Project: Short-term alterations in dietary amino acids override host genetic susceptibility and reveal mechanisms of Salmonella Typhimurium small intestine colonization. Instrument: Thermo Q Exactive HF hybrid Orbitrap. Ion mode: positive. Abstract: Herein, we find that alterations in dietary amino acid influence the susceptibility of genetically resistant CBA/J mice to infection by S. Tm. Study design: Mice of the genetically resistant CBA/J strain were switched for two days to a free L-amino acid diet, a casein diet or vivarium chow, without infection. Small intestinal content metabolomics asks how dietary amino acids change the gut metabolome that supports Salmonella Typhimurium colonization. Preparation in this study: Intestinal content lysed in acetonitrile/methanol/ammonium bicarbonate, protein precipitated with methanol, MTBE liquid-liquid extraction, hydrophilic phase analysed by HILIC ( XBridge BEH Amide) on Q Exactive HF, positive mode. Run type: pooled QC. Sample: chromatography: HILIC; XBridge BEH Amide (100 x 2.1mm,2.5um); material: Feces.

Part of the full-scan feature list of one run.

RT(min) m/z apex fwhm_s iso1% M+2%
4.81 412.2058 1.5e6 5 23 -
4.81 410.1904 1.3e6 5 11 8
4.81 104.1071 8.8e5 21 - -
4.81 421.2434 8.1e5 6 - -
4.81 310.1736 7.3e5 5 - -
4.81 506.2965 7.3e5 7 31 -
4.81 92.0372 6.5e5 5 - -
4.81 405.1766 5.4e5 4 - -
4.82 131.0491 1.9e6 2 - -
4.82 144.0808 1.3e6 7 11 -
4.82 170.0599 4.7e5 6 - -
4.82 143.0730 3.9e5 6 - -
4.82 146.0601 2.0e6 7 12 -
4.82 132.0807 9.1e5 2 - -
4.82 242.1863 7.2e5 6 18 -
4.82 206.0947 5.3e5 6 - -
4.82 523.2397 4.5e5 5 - -
4.82 221.0921 4.4e5 6 - -
4.82 303.2110 4.3e5 8 - -
4.82 166.6296 3.8e5 3 - -
4.83 227.0791 2.2e6 6 14 -
4.83 130.0651 5.6e5 7 - -
4.83 380.1427 4.8e5 5 - -
4.84 314.2072 6.0e5 11 - -
4.84 544.3335 4.7e5 5 - -
4.84 481.2577 4.6e5 6 - -
4.84 608.3843 4.4e5 7 - -
4.84 431.1689 4.1e5 4 - -
4.85 215.1391 6.9e5 7 - -
4.85 118.0650 2.5e6 6 11 -
4.85 107.0491 1.3e6 7 - -
4.85 91.0545 1.2e6 7 - -
4.85 617.2712 5.9e5 6 - -
4.85 186.0873 5.5e5 5 - -
4.85 249.0611 5.0e5 6 - -
4.86 149.0598 1.8e6 7 10 -
4.86 387.2600 1.6e6 6 23 -
4.86 129.1343 6.3e5 5 - -
4.86 93.0701 4.1e5 6 - -
4.86 239.1366 8.2e5 4 - -
4.86 392.1813 6.5e5 9 - -
4.86 681.3775 4.1e5 7 - -
4.86 409.2419 4.0e5 5 - -
4.86 77.0387 3.8e5 4 - -
4.86 524.2539 2.1e6 5 33 -
4.86 127.1247 1.3e6 3 - -
4.86 145.1336 9.6e5 7 - -
4.86 546.2357 8.2e5 5 30 -
4.86 543.3500 5.4e5 7 25 -
4.86 324.1893 5.1e5 9 - -
4.86 273.1443 4.1e5 6 - -
4.87 131.0492 2.2e6 5 - -
4.87 173.1303 1.5e6 7 - -
4.87 565.1550 1.4e6 8 - -
4.87 167.0833 9.6e5 7 - -
4.87 165.5442 6.7e5 2 37 -
4.87 166.6311 6.3e5 1 - -
4.87 433.2448 4.1e5 18 - -
4.87 633.3604 3.9e5 5 - -
4.87 607.3813 1.4e6 5 - -
4.87 587.1366 1.0e6 6 33 -
4.87 104.0576 8.5e5 7 - -
4.87 630.3824 7.1e5 6 38 -
4.88 428.2045 6.8e5 6 - -
4.88 366.2022 6.6e5 7 23 -
4.88 121.0778 4.1e5 7 - -
4.88 109.0918 3.9e5 7 - -
4.88 652.3643 3.8e5 5 - -
4.88 566.1585 4.6e5 7 - -
4.89 86.0968 2.1e6 1 - -
4.89 514.3234 1.0e6 9 29 -
4.89 236.1223 5.4e5 9 - -
4.89 395.2266 5.3e5 10 23 -
4.89 536.3058 4.1e5 7 - -
4.89 210.0501 3.8e5 6 - -
4.89 451.2526 1.3e6 8 - -
4.89 232.1292 8.3e5 6 - -
4.89 92.0372 6.6e5 19 - -
4.90 417.2700 5.4e5 7 - -
4.90 664.3152 4.7e5 6 - -
4.90 811.4316 4.3e5 5 - -
4.90 407.2276 5.1e5 7 - -
4.92 162.0761 5.4e5 6 - -
4.93 74.0964 2.8e6 2 - -
4.93 120.1018 6.1e5 9 - -
4.93 256.1767 1.5e6 7 10 -
4.93 789.4502 9.4e5 6 38 -
4.93 308.1966 4.3e5 6 - -
4.94 385.2443 7.3e5 17 - -
4.94 320.1638 6.6e5 11 13 -
4.94 867.4240 4.6e5 6 46 -
4.94 369.1767 5.0e5 7 27 -
4.95 391.1591 4.4e5 7 - -
4.96 513.2375 6.7e5 6 32 -
4.96 444.2813 4.7e5 5 - -
4.96 679.3835 4.2e5 7 51 -
4.97 164.1282 1.1e6 6 9 -
4.97 500.2714 7.9e5 6 28 -
4.98 294.1060 6.1e5 5 - -
4.98 123.0553 5.1e5 6 - -
4.98 132.4875 4.6e5 4 - -
4.98 272.1240 5.7e5 7 20 -
4.99 141.0659 1.8e6 5 8 -
4.99 534.2953 6.6e5 6 - -
4.99 504.2818 3.9e5 7 30 -
4.99 403.2187 1.6e6 5 20 -
4.99 470.2973 1.0e6 8 27 -
4.99 285.1209 7.7e5 7 25 -
4.99 456.2816 7.3e5 8 - -
4.99 647.3936 6.4e5 7 36 -
4.99 532.2941 4.9e5 8 - -
4.99 303.1317 4.1e5 4 - -
5.00 302.1499 1.8e6 7 18 10
5.00 358.1970 7.1e5 9 - -
5.00 131.7174 4.8e5 3 - -
5.00 370.1130 4.4e5 5 - -
5.00 393.2058 4.4e5 4 - -
5.01 389.1778 3.8e5 4 24 -
5.01 392.2026 2.3e6 4 - -
5.01 549.3208 2.0e6 7 36 6
5.01 663.3886 1.5e6 5 40 -
5.01 305.1454 8.9e5 4 14 -
5.01 794.4849 7.4e5 4 43 -
5.01 543.1908 6.9e5 3 26 -
5.01 685.3704 5.0e5 5 - -
5.01 127.0389 4.5e5 1 - -
5.01 560.3111 3.9e5 6 - -
5.01 132.0753 3.9e5 2 - -
5.01 241.0794 3.9e5 4 - -
5.02 650.3847 1.2e6 4 37 -
5.02 132.1095 9.3e5 7 - -
5.02 157.1084 8.8e5 6 - -
5.02 148.0605 8.4e5 5 - -
5.02 553.3345 6.5e5 8 - -
5.02 498.2906 5.4e5 4 - -
5.02 282.1530 4.0e5 6 - -
5.03 359.2287 2.0e6 7 15 -
5.03 118.0861 1.9e6 3 - -
5.03 381.2106 6.3e5 6 23 -
5.03 346.2336 5.9e5 11 23 -
5.03 176.0918 5.0e5 6 - -
5.03 86.1005 4.4e5 2 - -
5.04 421.1339 6.6e5 7 - -
5.04 366.2023 7.2e5 6 20 -
5.04 127.0390 5.0e5 5 - -
5.05 244.0928 1.8e6 7 10 -
5.05 443.1159 6.5e5 5 21 -
5.06 266.0747 4.3e5 5 - -
5.06 587.1585 2.6e6 5 25 7
5.06 565.1765 2.6e6 5 24 6
5.06 172.1081 2.5e6 5 9 -
5.06 112.0504 2.0e6 7 5 -
5.06 433.1340 1.2e6 5 20 6
5.06 391.2006 6.2e5 5 - -
5.06 487.1783 4.5e5 4 25 -
5.06 364.1872 4.1e5 19 - -
5.07 600.2914 5.8e5 19 - -
5.07 696.2709 4.3e5 5 45 -
5.07 713.4554 2.2e6 5 40 10
5.07 447.0920 7.3e5 6 23 -
5.07 678.4180 4.8e5 16 - -
5.09 255.1580 4.2e5 8 - -
5.12 587.1365 4.8e5 6 30 -
5.13 344.1451 3.8e5 6 18 -
5.14 305.0767 1.8e6 5 16 -
5.14 100.0758 5.3e5 2 - -
5.14 384.1763 4.3e5 6 21 -
5.14 531.3097 1.2e6 5 - -
5.15 613.2635 1.1e6 5 27 9
5.15 259.1288 6.3e5 5 16 -
5.16 145.1084 1.6e6 6 - -
5.16 513.2994 8.6e5 6 27 -
5.16 727.8430 6.3e5 4 68 -
5.16 227.1026 5.7e5 29 12 -
5.16 544.3121 5.1e5 8 38 -
5.16 313.1214 1.1e6 5 19 5
5.16 581.2750 7.6e5 5 33 -
5.16 365.1917 6.5e5 6 - -
5.16 289.1393 5.3e5 5 18 -
5.17 100.0758 7.2e5 3 - -
5.17 116.0705 6.7e5 23 - -
5.17 204.0326 8.6e5 5 7 8
5.19 288.1917 1.3e6 8 - -
5.19 635.3816 1.2e6 5 27 -
5.19 464.2502 4.9e5 8 23 -
5.19 584.2543 4.4e5 5 30 -
5.20 402.1605 4.9e5 5 18 -
5.21 325.1392 1.2e6 6 16 -
5.21 276.1343 8.5e5 8 - -
5.21 635.8831 7.3e5 5 13 -
5.22 345.2131 1.9e6 10 16 3
5.22 294.1812 4.7e5 5 15 -
5.23 965.5077 9.9e5 9 61 19
5.23 183.0799 8.3e5 5 - -
5.23 516.2286 7.3e5 5 - -
5.24 679.3837 6.5e5 8 - -
5.24 407.1158 4.8e5 5 - -
5.25 461.2426 8.9e5 7 - -
5.25 800.4874 4.9e5 5 58 -
5.26 426.1804 8.1e5 5 - -
